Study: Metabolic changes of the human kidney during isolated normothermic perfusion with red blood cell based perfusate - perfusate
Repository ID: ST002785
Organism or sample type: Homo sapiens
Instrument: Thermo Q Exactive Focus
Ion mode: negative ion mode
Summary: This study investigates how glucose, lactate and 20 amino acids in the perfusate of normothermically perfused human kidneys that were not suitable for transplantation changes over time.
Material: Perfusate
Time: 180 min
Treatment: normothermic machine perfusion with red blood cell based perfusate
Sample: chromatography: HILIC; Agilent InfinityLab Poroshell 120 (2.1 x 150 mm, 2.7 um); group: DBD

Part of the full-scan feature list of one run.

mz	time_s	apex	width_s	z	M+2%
243.899	18	1.7e6	3	-	-
136.891	18	1.6e6	8	-	-
135.894	18	5.8e5	9	1	24
121.029	19	2.7e6	2	1	-
185.061	19	1.9e6	2	1	-
213.056	19	1.7e6	2	1	15
305.081	19	1.0e6	2	1	-
151.040	19	9.0e5	2	1	-
196.912	19	6.5e5	2	-	-
229.050	19	6.1e5	2	1	-
137.024	19	4.9e5	2	-	-
197.061	19	3.9e5	2	-	-
118.030	19	3.2e5	2	-	-
182.093	22	9.5e5	73	1	-
194.905	25	2.9e6	74	-	-
195.905	25	3.6e5	49	-	-
133.077	59	4.2e5	74	-	-
246.950	62	5.7e6	4	1	4
239.067	63	1.2e6	4	1	1
206.942	63	2.8e5	76	-	-
259.028	65	5.5e5	3	1	4
230.996	66	5.7e6	4	1	4
151.040	66	2.8e5	4	1	-
265.147	67	9.9e5	4	1	5
339.199	68	4.5e5	4	1	5
325.183	69	1.0e6	4	1	5
132.868	69	3.4e5	52	-	-
187.007	69	2.6e6	4	1	4
311.168	69	8.8e5	4	1	4
172.991	70	6.0e5	4	1	5
297.152	70	3.2e5	4	1	4
117.004	75	4.1e5	74	-	-
431.087	76	3.7e5	16	-	-
205.160	77	3.8e5	15	1	-
313.078	77	7.9e6	15	1	13
91.022	78	2.9e5	16	-	-
160.935	79	4.5e5	16	-	-
207.102	79	1.2e6	3	1	-
239.059	80	1.5e7	14	-	-
240.059	80	2.2e6	13	1	4
241.056	80	1.6e6	13	-	-
205.087	80	3.9e5	3	1	-
299.080	80	3.3e5	5	-	-
285.207	80	2.9e5	5	1	-
115.007	81	1.2e6	73	-	-
224.062	82	1.1e6	7	2	-
182.988	82	1.1e6	4	1	-
239.128	83	3.2e5	4	1	-
230.997	83	2.6e6	16	-	-
151.040	83	4.3e5	12	-	-
396.348	85	4.1e6	13	1	3
445.084	85	2.6e5	17	-	-
225.062	85	3.1e6	7	1	6
242.176	85	1.0e6	13	1	-
303.232	86	1.5e6	5	1	-
166.040	86	1.1e6	16	-	-
163.087	86	6.5e5	74	-	-
166.044	86	4.2e5	17	-	-
327.232	86	3.0e5	6	-	-
337.311	88	3.0e5	6	1	-
109.040	88	5.0e5	75	-	-
379.252	89	4.0e5	4	-	-
309.279	89	3.6e5	6	1	-
226.181	89	3.2e5	5	-	-
123.056	89	3.1e5	73	-	-
311.295	89	3.0e5	4	1	-
377.236	89	2.9e5	4	1	-
255.232	89	6.3e7	3	1	1
283.264	89	4.0e7	4	1	2
281.248	89	3.0e7	4	1	-
279.233	89	7.5e6	3	1	-
297.047	89	1.8e6	15	-	-
187.007	89	1.6e6	13	1	5
373.045	89	9.5e5	8	1	17
269.248	89	9.1e5	3	1	-
241.039	89	9.1e5	6	-	-
315.253	89	7.7e5	3	1	32
371.065	89	7.4e5	16	-	-
351.220	89	5.9e5	2	1	-
224.027	89	5.3e5	15	-	-
138.013	89	5.2e5	77	-	-
286.202	89	4.9e5	4	1	-
318.228	89	4.5e5	4	1	-
447.064	89	4.3e5	12	1	22
343.284	89	3.9e5	3	1	35
315.057	89	3.6e5	12	-	-
300.025	89	3.4e5	4	-	-
144.045	89	3.0e5	9	-	-
380.032	89	2.6e5	3	1	-
165.041	89	1.1e7	16	-	-
223.028	89	4.8e6	14	1	9
299.026	89	2.3e6	4	-	-
241.217	89	1.0e6	3	1	-
149.009	89	7.6e5	16	-	-
167.037	89	7.1e5	16	-	-
149.072	89	6.8e5	73	-	-
172.991	89	4.5e5	13	-	-
298.046	89	3.3e5	15	-	-
301.238	89	2.7e5	3	-	-
277.144	90	1.4e7	2	1	1
510.611	90	2.7e5	2	1	-
151.051	90	2.6e5	78	-	-
254.371	90	9.8e7	2	1	1
253.365	90	2.2e7	2	-	-
314.392	90	3.4e6	2	1	9
252.358	90	3.1e6	2	-	-
227.201	90	2.4e6	2	1	-
313.385	90	6.5e5	2	-	-
350.358	90	6.0e5	2	1	-
327.253	90	4.6e5	3	1	-
213.186	90	3.1e5	2	-	-
251.352	90	2.9e5	2	-	-
171.139	90	2.2e6	4	1	-
293.175	90	1.9e6	2	1	-
199.170	90	1.9e6	2	1	-
225.007	90	1.5e6	5	-	-
249.113	90	8.6e5	2	1	-
297.243	90	5.7e5	2	1	-
300.376	90	5.4e5	2	1	-
171.102	90	4.4e5	3	-	-
509.749	90	4.2e5	2	1	-
185.154	90	3.3e5	2	-	-
336.374	90	3.1e5	2	1	-
157.123	91	7.2e6	3	1	-
595.493	91	3.8e5	2	1	-
593.478	91	2.7e5	2	1	-
286.078	91	2.1e6	14	1	7
129.055	91	1.5e6	4	1	-
73.029	91	1.2e6	97	-	-
348.095	91	3.1e5	17	-	-
167.020	91	3.6e5	4	-	-
112.985	92	5.3e5	34	-	-
108.996	92	3.3e5	16	-	-
346.099	93	5.0e6	17	1	-
166.054	93	1.2e6	17	-	-
165.019	93	1.2e6	19	-	-
84.009	94	4.5e5	17	-	-
155.874	95	7.5e5	16	-	-
158.939	95	6.6e5	37	-	-
157.872	95	4.4e5	15	-	-
141.017	101	7.7e6	20	1	1
133.050	101	3.1e5	17	-	-
242.176	101	5.3e5	8	-	-
169.017	101	3.0e5	28	-	-
156.991	101	2.8e5	21	-	-
89.024	102	3.8e5	31	-	-
243.899	104	1.1e6	4	-	-
245.894	104	3.7e5	4	-	-
146.966	105	2.4e6	32	-	-
216.880	105	4.6e5	5	-	-
191.858	107	4.4e5	6	-	-
132.868	107	7.8e5	12	-	-
189.861	107	6.1e5	6	-	-
134.865	107	5.1e5	11	-	-
164.839	107	3.7e5	7	-	-
162.842	107	3.6e5	7	-	-
135.894	109	1.7e6	9	-	-
134.894	109	1.6e7	9	-	-
136.891	109	4.8e6	8	-	-
132.900	110	9.0e5	8	-	-
137.891	111	4.1e5	9	-	-
147.092	112	1.0e6	24	-	-
117.004	113	4.2e5	86	1	-
182.093	114	7.9e5	60	1	-
216.853	114	3.6e5	11	-	-
132.923	114	3.0e5	8	-	-
115.921	115	2.0e6	8	1	3
130.944	115	1.5e6	7	-	-
172.958	115	4.1e5	8	-	-
155.001	117	5.8e6	8	-	-
156.001	117	3.0e5	8	-	-
165.019	119	1.3e6	15	-	-
156.996	119	3.9e5	6	1	-
265.148	119	2.8e5	8	1	-
121.031	119	4.6e5	8	-	-
377.236	119	3.9e5	3	1	-
281.248	119	7.0e6	3	1	-
311.168	119	4.6e5	7	1	-
224.062	119	2.7e5	4	2	-
283.264	120	2.3e7	3	1	2
279.233	120	1.4e6	3	1	-
379.251	120	1.2e6	3	1	-
124.991	120	5.6e5	9	-	-
325.184	120	4.7e5	8	1	-
317.225	120	3.1e5	3	1	35
116.928	120	1.7e7	9	-	-
87.009	120	2.8e6	9	1	-
117.928	120	2.0e6	9	1	-
351.220	120	1.9e6	2	1	2
253.217	120	1.7e6	2	1	-
319.240	120	9.0e5	2	1	29
269.248	120	8.5e5	3	1	-
114.934	120	7.5e5	8	-	-
118.927	120	4.8e5	9	-	-
132.954	120	3.4e5	9	-	-
345.281	120	2.8e5	3	1	-
337.235	120	2.6e5	2	1	-
255.232	121	3.9e7	3	1	1
241.217	121	1.5e6	2	1	-
350.358	121	8.8e5	2	1	-
78.919	121	7.9e5	9	-	-
291.209	121	7.5e5	2	1	32
315.253	121	5.0e5	2	1	108
278.994	121	3.7e5	3	-	-
225.007	121	3.1e5	3	-	-
254.371	121	1.9e7	3	1	1
253.365	121	4.3e6	3	-	-
227.201	121	2.3e6	2	1	-
94.980	121	9.5e5	9	-	-
80.917	121	9.2e5	9	-	-
151.051	121	7.9e5	3	1	-
252.358	121	5.7e5	2	-	-
115.040	121	3.7e5	10	-	-
322.055	121	3.7e6	10	1	37
130.957	121	9.4e5	9	-	-
314.392	121	5.9e5	2	1	48
199.170	122	5.5e5	4	1	-
380.013	122	2.9e5	6	1	79
119.947	122	6.3e5	17	-	-
277.144	122	2.6e6	3	1	2
157.123	123	7.1e6	4	1	-
143.107	123	3.3e6	6	-	-
171.139	123	8.5e5	4	-	-
129.056	123	1.8e6	6	1	-
293.175	123	3.2e5	5	1	-
194.905	127	2.6e6	100	-	-
195.905	127	3.8e5	97	1	-
129.092	128	8.0e5	9	1	-
132.868	134	8.1e5	81	-	-
134.865	134	6.3e5	65	-	-
135.031	137	5.6e6	11	1	-
115.076	137	6.6e5	21	-	-
353.160	157	3.0e5	43	-	-
124.991	177	8.0e5	44	-	-
147.092	177	7.2e5	9	-	-
151.026	186	7.9e6	27	-	-
92.928	190	1.3e6	127	-	-
94.925	193	8.8e5	125	-	-
135.031	193	1.6e7	29	1	-
171.008	194	4.2e6	26	1	34
152.029	194	4.3e5	25	-	-
330.918	198	3.8e5	46	1	-
142.973	201	3.0e6	46	-	-
195.976	201	1.9e6	42	-	-
193.979	201	1.3e6	41	-	-
197.973	201	9.5e5	41	-	-
123.949	201	5.0e5	46	-	-
140.976	201	2.8e6	45	-	-
125.946	201	5.2e5	45	-	-
144.970	201	1.0e6	45	-	-
198.954	202	3.6e5	44	-	-
70.946	203	1.6e6	53	-	-
72.943	203	1.3e6	55	-	-
89.969	203	7.6e5	46	-	-
106.923	203	2.9e5	43	-	-
87.972	203	1.0e6	47	-	-
108.920	204	3.0e5	43	-	-
74.940	205	2.7e5	53	-	-
252.941	209	4.3e5	49	-	-
165.837	209	2.7e5	97	-	-
158.939	210	1.5e6	61	-	-
208.934	210	5.5e5	62	-	-
163.840	213	2.7e5	96	-	-
162.842	214	6.2e5	95	-	-
164.839	214	6.2e5	79	-	-
150.025	216	1.6e6	32	-	-
220.971	216	6.0e5	68	-	-
96.970	217	1.1e6	138	-	-
98.967	217	4.0e5	136	-	-
148.028	217	4.5e6	32	-	-
174.964	218	5.1e5	20	-	-
238.912	219	5.5e5	50	-	-
160.935	220	2.8e6	32	-	-
159.939	220	7.9e5	112	-	-
160.043	220	3.6e5	20	1	-
161.935	220	3.1e5	32	1	-
146.046	235	2.7e5	63	-	-
112.051	238	1.0e7	31	-	-
135.894	238	2.5e6	98	-	-
175.047	239	4.2e5	30	-	-
113.055	239	4.2e5	30	-	-
136.891	241	7.2e6	93	-	-
137.891	241	6.3e5	73	-	-
134.894	242	2.5e7	93	-	-
132.900	242	1.4e6	66	-	-
119.947	248	4.9e5	73	-	-
178.051	255	6.4e5	39	-	-
146.966	257	2.8e6	174	-	-
146.028	274	4.3e5	39	-	-
109.040	299	3.6e5	404	-	-
158.072	329	7.9e5	472	-	-
186.045	333	1.7e6	47	-	-
187.042	334	6.9e6	46	1	-
89.024	335	4.2e7	63	-	-
201.038	336	6.6e5	46	-	-
91.028	336	2.6e5	60	-	-
146.983	336	3.3e5	63	-	-
90.027	338	1.5e6	62	-	-
171.027	338	6.5e5	64	1	-
161.913	339	6.1e5	147	-	-
376.110	341	2.7e5	53	-	-
216.853	343	5.6e5	177	-	-
186.103	351	2.0e6	440	-	-
147.092	351	1.1e6	366	-	-
200.119	351	6.1e5	577	-	-
214.135	360	3.0e5	549	-	-
243.899	400	1.0e6	139	-	-
245.894	400	3.7e5	138	-	-
115.007	404	9.6e5	277	-	-
269.087	425	2.9e5	98	-	-
277.073	441	2.7e5	48	-	-
73.029	446	7.9e5	414	-	-
225.061	455	4.9e5	37	-	-
278.981	458	1.7e6	54	-	-
215.032	464	7.7e6	51	1	32
243.055	465	2.8e5	57	-	-
242.051	467	4.4e6	63	-	-
367.104	467	5.9e5	31	1	-
359.119	468	4.8e5	34	-	-
113.024	469	5.2e5	57	1	-
179.056	469	7.9e6	59	1	-
161.045	469	9.3e5	58	-	-
143.035	469	5.6e5	58	-	-
246.121	469	4.2e5	56	-	-
240.080	470	4.1e5	55	1	-
249.095	470	3.5e5	50	-	-
239.077	473	4.9e6	58	-	-
101.024	473	5.8e5	64	-	-
222.076	473	5.4e5	47	-	-
158.939	474	9.9e5	72	1	1
135.971	475	3.7e5	430	-	-
112.985	477	3.0e5	267	-	-
84.009	478	2.9e5	83	-	-
167.021	479	4.6e6	15	1	1
368.124	486	3.6e5	34	-	-
217.048	490	9.0e6	36	1	-
132.868	491	1.4e6	160	-	-
219.045	491	2.8e6	36	-	-
369.120	492	1.4e6	35	1	-
244.067	492	6.8e6	35	-	-
280.996	492	4.1e5	33	1	-
181.071	493	2.3e7	32	-	-
241.092	493	2.4e6	31	-	-
146.046	495	1.1e6	10	1	-
182.075	496	1.5e6	30	-	-
128.035	497	7.3e5	8	1	-
245.070	497	4.5e5	30	-	-
372.139	497	4.0e5	19	-	-
183.075	497	2.6e5	31	-	-
371.136	498	3.1e6	22	-	-
370.139	498	7.8e5	19	-	-
164.071	502	2.3e6	38	-	-
171.066	502	6.7e5	7	1	-
185.056	504	1.3e6	10	-	-
285.045	505	4.1e5	46	-	-
103.003	507	3.6e5	18	-	-
130.087	516	2.9e6	24	1	-
123.021	520	4.3e5	32	-	-
134.865	525	1.3e6	148	-	-
136.863	528	3.2e5	153	-	-
203.082	532	2.2e6	15	1	-
146.046	533	3.2e5	14	-	-
176.092	538	8.0e5	19	-	-
148.043	543	1.7e6	21	-	-
185.056	556	3.0e5	14	1	-
180.066	568	4.2e6	16	-	-
116.071	570	1.3e6	20	-	-
124.007	570	2.0e6	14	-	-
208.985	571	4.3e5	13	-	-
114.056	579	6.9e5	15	-	-
105.019	584	2.9e5	2	-	-
127.001	585	7.0e5	58	-	-
146.966	587	2.1e6	93	-	-
105.019	587	3.3e5	3	-	-
146.046	590	2.0e6	85	-	-
128.035	590	3.8e5	60	-	-
231.023	592	3.0e5	35	-	-
172.958	592	3.8e5	104	-	-
156.990	593	4.9e5	106	-	-
141.017	598	1.3e7	110	1	-
234.975	598	3.8e5	72	-	-
105.019	604	4.7e5	49	-	-
123.021	607	1.1e6	30	-	-
239.077	609	4.0e5	19	-	-
179.056	610	4.8e5	30	-	-
135.030	619	4.2e5	29	-	-
135.030	624	4.6e5	22	1	-
88.040	626	5.5e6	14	-	-
165.019	626	3.4e6	42	1	-
115.921	626	4.8e5	15	-	-
203.028	626	4.2e5	12	1	-
121.029	626	5.5e5	87	1	-
193.035	626	4.6e5	19	-	-
159.077	628	5.5e5	19	-	-
118.051	628	2.3e6	16	-	-
130.062	635	2.7e5	11	1	-
187.097	643	4.6e5	13	-	-
145.014	646	8.9e5	7	1	-
247.990	646	3.7e5	82	-	-
131.046	647	4.2e5	16	-	-
